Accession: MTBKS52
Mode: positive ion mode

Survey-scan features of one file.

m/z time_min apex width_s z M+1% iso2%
102.095 6.60 6.1e0 3 - - -
153.129 6.60 3.0e0 4 - - -
111.520 6.61 8.1e0 6 - - -
111.985 6.62 2.4e1 8 - - -
112.963 6.62 1.6e1 3 - - -
110.016 6.63 1.8e1 6 - - -
114.978 6.63 1.1e1 8 - - -
567.315 6.63 6.1e0 4 - - -
124.962 6.63 5.1e0 8 - - -
262.876 6.63 3.0e0 4 - - -
158.003 6.64 1.6e1 5 - - -
102.504 6.64 3.0e0 3 - - -
171.994 6.65 1.4e1 11 - - -
303.890 6.65 9.1e0 3 - - -
117.973 6.66 4.9e0 3 - - -
143.960 6.66 9.1e0 7 - - -
102.023 6.67 9.7e0 3 - - -
143.033 6.67 3.0e0 5 - - -
165.991 6.68 8.1e0 3 - - -
111.982 6.69 1.8e1 7 - - -
110.021 6.70 1.7e1 6 - - -
147.942 6.70 3.0e0 5 - - -
113.013 6.71 5.1e0 5 - - -
158.006 6.71 1.9e1 7 - - -
112.514 6.72 5.1e0 2 - - -
102.093 6.73 6.1e0 3 - - -
140.999 6.73 5.1e0 6 - - -
258.883 6.75 9.1e0 3 - - -
112.953 6.75 7.3e0 4 - - -
100.011 6.75 3.0e0 11 - - -
130.010 6.76 1.1e1 9 - - -
112.519 6.76 4.1e0 4 - - -
303.887 6.76 1.1e1 4 - - -
110.019 6.77 2.6e1 6 - - -
236.958 6.77 5.1e0 4 - - -
170.097 6.77 3.0e0 5 - - -
111.986 6.78 2.8e1 8 - - -
155.004 6.78 1.8e1 5 - - -
117.963 6.78 8.1e0 7 - - -
117.932 6.78 7.1e0 8 - - -
143.048 6.80 5.1e0 4 - - -
199.992 6.81 5.1e0 4 - - -
169.979 6.82 1.5e1 9 - - -
112.021 6.82 2.5e1 5 - - -
258.902 6.83 1.0e1 3 - - -
115.969 6.84 1.9e1 10 - - -
184.992 6.84 8.2e0 4 - - -
165.983 6.85 9.1e0 4 - - -
112.515 6.86 5.1e0 4 - - -
183.965 6.86 4.1e0 6 - - -
147.931 6.86 3.0e0 5 - - -
111.982 6.87 2.1e1 4 - - -
159.964 6.87 1.1e1 4 - - -
137.994 6.87 7.1e0 3 - - -
149.028 6.87 5.1e0 4 - - -
167.984 6.87 4.1e0 4 - - -
143.965 6.87 7.1e0 5 - - -
139.026 6.88 5.1e0 4 - - -
124.958 6.88 3.0e0 7 - - -
102.010 6.89 5.9e0 9 - - -
101.072 6.89 3.0e0 6 - - -
112.962 6.90 1.1e1 7 - - -
111.520 6.91 1.6e1 7 - - -
131.971 6.91 5.1e0 8 - - -
171.993 6.92 1.4e1 5 - - -
143.956 6.92 1.1e1 5 - - -
115.964 6.93 1.8e1 12 - - -
184.965 6.93 1.4e1 3 - - -
127.970 6.93 6.1e0 4 - - -
112.957 6.94 1.3e1 6 - - -
258.883 6.94 8.2e0 4 - - -
100.010 6.94 3.0e0 4 - - -
114.971 6.95 1.1e1 7 - - -
100.508 6.97 1.6e1 9 - - -
114.978 6.97 7.1e0 4 - - -
111.987 6.98 1.9e1 7 - - -
156.961 6.98 8.0e0 4 - - -
102.034 6.98 8.1e0 6 - - -
110.019 6.99 2.3e1 9 - - -
145.931 6.99 1.4e1 7 - - -
130.011 7.00 1.0e1 3 - - -
201.013 7.01 6.0e0 7 - - -
156.984 7.02 9.2e0 6 - - -
199.990 7.02 6.1e0 5 - - -
639.338 7.04 8.1e0 4 - - -
149.032 7.04 4.6e0 4 - - -
124.959 7.04 4.1e0 4 - - -
145.942 7.04 1.4e1 3 - - -
137.994 7.04 5.1e0 5 - - -
332.092 7.05 2.3e1 6 - - -
301.262 7.05 1.3e1 5 - - -
102.008 7.05 6.1e0 6 - - -
158.003 7.06 1.6e1 6 - - -
100.015 7.06 6.1e0 5 - - -
769.274 7.06 6.1e0 4 - - -
112.017 7.07 3.6e1 19 - - -
114.972 7.07 1.2e1 11 - - -
426.037 7.07 4.1e0 5 - - -
111.520 7.08 9.1e0 8 - - -
130.015 7.09 6.1e0 4 - - -
